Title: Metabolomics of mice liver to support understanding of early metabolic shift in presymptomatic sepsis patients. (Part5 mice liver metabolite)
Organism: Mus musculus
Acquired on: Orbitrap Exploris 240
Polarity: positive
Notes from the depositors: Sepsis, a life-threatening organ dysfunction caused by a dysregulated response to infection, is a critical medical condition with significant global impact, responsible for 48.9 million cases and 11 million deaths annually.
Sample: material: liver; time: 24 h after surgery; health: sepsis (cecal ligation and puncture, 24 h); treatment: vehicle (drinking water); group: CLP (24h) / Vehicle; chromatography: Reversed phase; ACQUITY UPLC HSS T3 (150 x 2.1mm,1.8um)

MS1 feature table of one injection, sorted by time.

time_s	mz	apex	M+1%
376	332.218	3.1e5	-
376	548.314	2.2e5	160
376	314.208	2.1e5	-
376	715.365	2.1e5	40
376	662.374	1.5e5	-
376	419.740	1.4e5	-
376	240.079	1.3e5	-
376	676.383	1.1e5	-
376	614.797	1.1e5	-
376	516.727	8.9e5	46
376	354.706	8.0e5	34
376	581.337	7.1e5	59
376	69.045	6.0e5	-
376	508.272	4.0e5	97
376	296.158	3.8e5	-
376	297.144	3.8e5	-
376	274.176	3.4e5	-
376	185.128	2.1e5	-
376	530.294	1.7e5	-
376	388.228	1.5e5	-
376	187.144	1.5e5	-
377	281.113	1.0e6	-
377	147.076	4.1e5	-
377	209.138	3.4e5	-
377	320.128	3.2e5	-
377	485.640	2.3e5	-
377	473.579	2.1e5	-
378	304.187	9.6e5	-
378	326.169	7.2e5	-
378	329.218	3.4e5	-
378	215.139	2.4e5	-
378	581.989	2.3e5	103
378	446.742	2.3e5	-
378	584.645	2.3e5	-
378	348.138	2.3e5	-
378	689.026	2.1e5	108
378	584.812	2.0e5	-
378	527.355	8.9e5	30
378	625.003	8.8e5	90
378	575.491	8.0e5	-
378	275.160	8.0e5	11
378	701.372	7.3e5	-
378	576.160	6.4e5	-
378	358.207	6.0e5	-
378	694.985	5.6e5	-
378	701.573	5.3e5	-
378	695.186	5.1e5	-
378	606.323	4.7e5	79
378	648.682	4.3e5	121
378	701.171	4.3e5	-
378	500.585	4.2e5	62
378	371.193	3.6e5	-
378	701.773	3.6e5	-
378	293.150	3.5e5	-
378	705.970	2.8e5	-
378	868.480	2.5e5	-
378	708.049	2.4e5	-
378	694.785	2.4e5	-
378	705.768	2.3e5	-
378	876.464	2.1e5	-
378	868.730	2.1e5	-
378	330.212	1.9e5	-
378	493.709	1.6e5	-
378	579.321	1.5e5	-
378	695.587	1.4e5	-
378	463.776	1.4e5	-
378	808.450	1.3e5	-
378	667.354	1.2e5	-
378	393.174	1.1e5	-
379	534.262	1.3e6	56
379	324.190	1.1e6	-
379	481.941	8.2e5	92
379	441.788	8.1e5	49
379	213.160	6.9e5	-
379	539.302	6.1e5	76
379	722.408	4.4e5	85
379	337.203	3.5e5	-
379	227.175	3.4e5	-
379	486.309	3.2e5	78
379	497.233	2.9e5	-
379	554.313	2.5e5	111
379	566.336	2.0e5	-
379	475.252	2.0e5	-
379	832.774	1.9e5	-
379	294.861	1.9e5	-
380	308.161	1.2e6	-
380	461.334	1.2e6	-
380	72.081	7.2e5	-
380	704.796	5.9e5	-
380	289.116	5.9e5	-
380	704.997	5.8e5	-
380	239.137	5.5e5	-
380	546.966	5.1e5	80
380	330.143	4.7e5	-
380	500.356	3.6e5	-
380	705.197	3.4e5	-
380	880.993	3.3e5	-
380	132.102	3.1e5	-
380	368.229	3.0e5	-
380	881.244	2.9e5	-
380	300.192	2.9e5	-
380	169.086	2.6e5	-
380	683.971	2.1e5	-
380	269.126	2.0e5	-
380	331.095	1.9e5	-
380	587.498	1.6e5	159
380	373.245	1.4e5	-
380	187.097	1.3e5	-
380	709.392	1.1e5	-
380	295.165	5.6e5	-
380	612.845	4.5e5	60
380	409.208	3.7e5	-
380	235.670	3.5e5	-
380	183.102	3.3e5	-
380	750.885	2.8e5	93
380	379.712	2.6e5	-
380	468.288	2.3e5	-
380	470.334	2.0e5	-
380	587.665	2.0e5	-
380	477.955	1.8e5	-
380	392.182	1.6e5	-
380	199.144	1.4e5	-
381	259.105	1.3e6	-
381	120.081	8.3e5	-
381	353.722	3.1e5	-
381	412.160	2.9e5	-
381	390.177	2.7e5	-
381	172.133	2.4e5	-
381	318.191	2.2e5	-
381	458.310	1.7e5	-
381	388.724	1.4e5	-
382	436.237	9.7e5	55
382	573.813	5.9e5	52
382	292.129	5.4e5	-
382	464.197	4.8e5	-
382	659.384	4.8e5	63
382	467.734	4.5e5	-
382	678.339	4.4e5	77
382	731.394	3.2e5	94
382	726.895	3.1e5	-
382	321.192	2.8e5	-
382	439.924	2.3e5	-
382	483.738	2.1e5	53
382	418.265	2.1e5	-
382	187.108	1.9e5	-
382	503.325	1.9e5	-
382	607.347	1.7e5	-
382	695.415	1.4e5	-
382	638.843	1.2e5	-
382	327.201	1.2e6	-
382	627.340	1.1e6	103
382	537.327	7.3e5	69
382	441.264	6.6e5	51
382	452.255	5.5e5	44
382	584.340	5.0e5	-
382	584.377	4.4e5	-
382	836.117	3.8e5	132
382	522.291	2.5e5	98
382	696.374	2.4e5	147
382	502.274	2.0e5	-
382	568.323	2.0e5	-
382	631.094	1.7e5	-
382	472.806	1.6e5	-
382	489.947	1.6e5	-
382	595.341	1.5e5	-
382	502.073	1.5e5	-
382	653.353	1.3e5	-
383	416.213	1.3e6	18
383	691.353	7.6e5	31
383	565.304	4.8e5	107
383	329.150	4.7e5	-
383	261.144	3.2e5	-
383	659.605	3.0e5	-
383	617.388	2.7e5	-
383	261.127	2.6e5	-
383	386.738	2.3e5	-
383	715.179	2.0e5	-
383	319.140	1.9e5	-
383	645.099	1.7e5	-
383	507.267	1.4e5	-
383	660.106	1.1e5	-
383	658.350	1.1e5	-
384	540.663	1.1e6	84
384	272.186	8.9e5	-
384	333.156	5.4e5	-
384	253.165	4.0e5	-
384	632.304	2.4e5	-
384	810.491	2.3e5	-
384	431.912	1.9e5	-
384	516.319	1.6e5	-
384	102.091	1.2e5	-
384	379.221	5.5e5	-
384	591.326	4.8e5	-
384	576.827	4.8e5	75
384	756.417	4.1e5	69
384	384.887	3.4e5	69
384	627.954	2.6e5	-
384	532.779	2.5e5	-
384	627.655	2.2e5	79
384	784.690	2.1e5	56
384	784.941	1.8e5	-
384	892.630	1.8e5	-
384	672.544	1.8e5	-
384	295.129	1.4e5	-
384	892.833	1.3e5	-
384	743.694	1.1e5	151
385	276.134	4.5e5	-
385	202.084	3.8e5	-
385	620.892	3.2e5	-
385	121.084	3.1e5	-
385	163.075	2.9e5	-
385	620.642	2.4e5	-
385	672.713	2.1e5	-
385	787.045	1.5e5	-
385	807.254	1.3e5	-
385	278.233	1.2e5	-
385	807.055	1.2e5	-
386	306.145	1.3e6	18
386	418.753	1.2e6	47
386	324.189	3.8e5	-
386	149.074	3.4e5	-
386	301.119	2.6e5	-
386	579.293	1.5e5	-
386	328.127	1.3e5	-
386	279.136	1.3e5	-
386	482.765	7.8e5	49
386	402.233	6.8e5	19
386	524.598	5.7e5	83
386	417.745	5.5e5	41
386	341.171	3.7e5	-
386	544.789	2.6e5	-
386	742.422	2.3e5	-
386	703.128	2.1e5	-
386	786.393	2.0e5	75
386	361.714	1.8e5	-
386	703.380	1.6e5	-
386	691.865	1.4e5	-
386	771.463	1.1e5	-
386	641.005	1.1e5	-
387	512.300	9.2e5	99
387	632.011	8.2e5	100
387	491.254	5.9e5	53
387	767.946	5.3e5	86
387	701.912	4.8e5	83
387	686.391	4.1e5	70
387	202.047	4.0e5	-
387	564.343	3.3e5	82
387	780.947	2.6e5	-
387	613.331	2.5e5	70
387	474.511	2.4e5	-
387	474.260	2.1e5	-
387	129.055	1.8e5	-
387	684.378	1.5e5	-
387	589.984	1.5e5	-
387	101.060	1.5e5	-
387	374.239	1.3e5	-
387	712.902	1.2e5	-
388	281.150	8.5e5	-
388	216.123	6.4e5	-
388	202.107	6.3e5	-
388	272.090	5.8e5	-
388	724.380	4.7e5	46
388	390.203	4.6e5	-
388	609.332	2.5e5	-
388	260.130	2.5e5	-
388	303.132	2.4e5	-
388	701.044	2.4e5	94
388	724.128	2.2e5	142
388	683.707	1.9e5	-
388	202.180	1.7e5	-
388	81.070	1.7e5	-
388	529.269	1.6e5	78
388	557.322	1.5e5	-
388	507.228	1.4e5	-
388	332.218	9.0e5	-
388	733.902	7.3e5	73
388	678.360	4.1e5	-
388	678.109	4.1e5	-
388	706.386	3.7e5	60
388	421.256	3.1e5	-
388	156.102	2.3e5	-
388	215.139	1.8e5	-
388	316.223	1.7e5	-
388	347.172	1.4e5	-
388	334.140	1.4e5	-
389	658.360	7.3e5	68
389	249.127	6.5e5	-
389	784.083	5.9e5	135
389	371.228	5.0e5	-
389	573.817	4.5e5	57
389	588.565	4.3e5	-
389	588.315	4.2e5	-
389	86.096	3.6e5	-
389	359.229	3.3e5	-
389	695.869	2.9e5	-
389	677.859	2.9e5	-
389	623.978	2.4e5	117
389	506.225	2.2e5	-
389	711.400	1.7e5	-
389	583.379	1.5e5	-
389	504.259	1.1e5	-
390	276.134	1.3e6	-
390	117.070	8.4e5	-
390	205.083	7.0e5	-
390	536.299	6.6e5	46
390	298.116	5.2e5	-
390	259.108	3.8e5	-
390	417.565	3.7e5	61
390	649.868	2.5e5	-
390	754.893	2.3e5	87
390	545.670	2.0e5	-
390	611.801	1.6e5	-
390	633.819	1.5e5	-
390	433.581	1.3e5	-
390	576.307	1.3e5	-
390	695.395	1.1e5	-
390	470.298	1.2e6	23
390	490.786	8.8e5	49
390	378.734	8.6e5	-
390	508.612	7.1e5	73
390	559.672	6.9e5	72
390	530.320	6.6e5	48
390	625.843	5.5e5	54
390	285.124	5.3e5	-
390	458.309	5.0e5	-
390	565.047	4.0e5	80
390	492.279	3.5e5	-
390	773.406	3.5e5	-
390	430.244	3.2e5	-
390	316.127	3.0e5	-
390	460.596	3.0e5	92
390	472.325	2.9e5	-
390	753.064	2.7e5	-
390	420.256	2.6e5	-
390	385.714	2.6e5	-
390	420.005	2.5e5	-
390	690.391	2.1e5	-
390	647.825	1.8e5	-
390	377.184	1.3e5	-
390	752.940	1.2e5	-
391	628.403	9.6e5	27
391	317.147	4.5e5	-
391	492.818	4.4e5	-
391	565.298	3.6e5	-
391	823.108	3.3e5	-
391	823.444	2.4e5	-
391	782.397	2.0e5	-
391	716.181	1.9e5	-
391	691.557	1.6e5	-
391	676.384	1.5e5	-
391	409.242	1.5e5	-
391	727.098	1.3e5	-
392	424.753	1.1e6	57
392	387.260	6.9e5	-
392	174.149	5.9e5	-
392	309.145	5.1e5	-
392	787.955	5.1e5	90
392	446.260	5.0e5	-
392	166.086	4.7e5	-
392	789.938	3.1e5	71
392	72.081	2.9e5	-
392	401.287	2.8e5	-
392	666.389	2.8e5	-
392	586.830	2.3e5	-
392	577.310	2.3e5	-
392	418.210	2.0e5	60
392	414.249	1.9e5	-
392	769.799	1.7e5	-
392	314.217	1.5e5	-
392	288.192	1.4e5	-
392	526.961	1.2e6	87
392	297.127	9.0e5	-
392	491.251	5.6e5	-
392	565.856	4.4e5	72
392	626.812	4.0e5	73
392	673.358	3.6e5	60
392	484.275	3.3e5	82
392	578.953	3.2e5	95
392	512.757	3.2e5	-
392	414.188	2.4e5	-
392	382.245	2.2e5	-
392	762.779	2.1e5	-
392	508.238	2.0e5	-
392	711.891	2.0e5	-
392	636.690	1.9e5	73
392	725.909	1.8e5	-
392	714.038	1.7e5	89
392	603.335	1.6e5	-
392	579.980	1.4e5	-
392	665.869	1.4e5	-
392	684.351	1.2e5	-
392	823.775	1.2e5	-
393	386.719	4.7e5	40
393	702.373	4.3e5	21
393	366.203	3.2e5	-
393	388.185	3.0e5	-
393	665.017	2.9e5	-
393	682.381	2.1e5	88
393	418.265	1.9e5	-
393	572.864	1.8e5	-
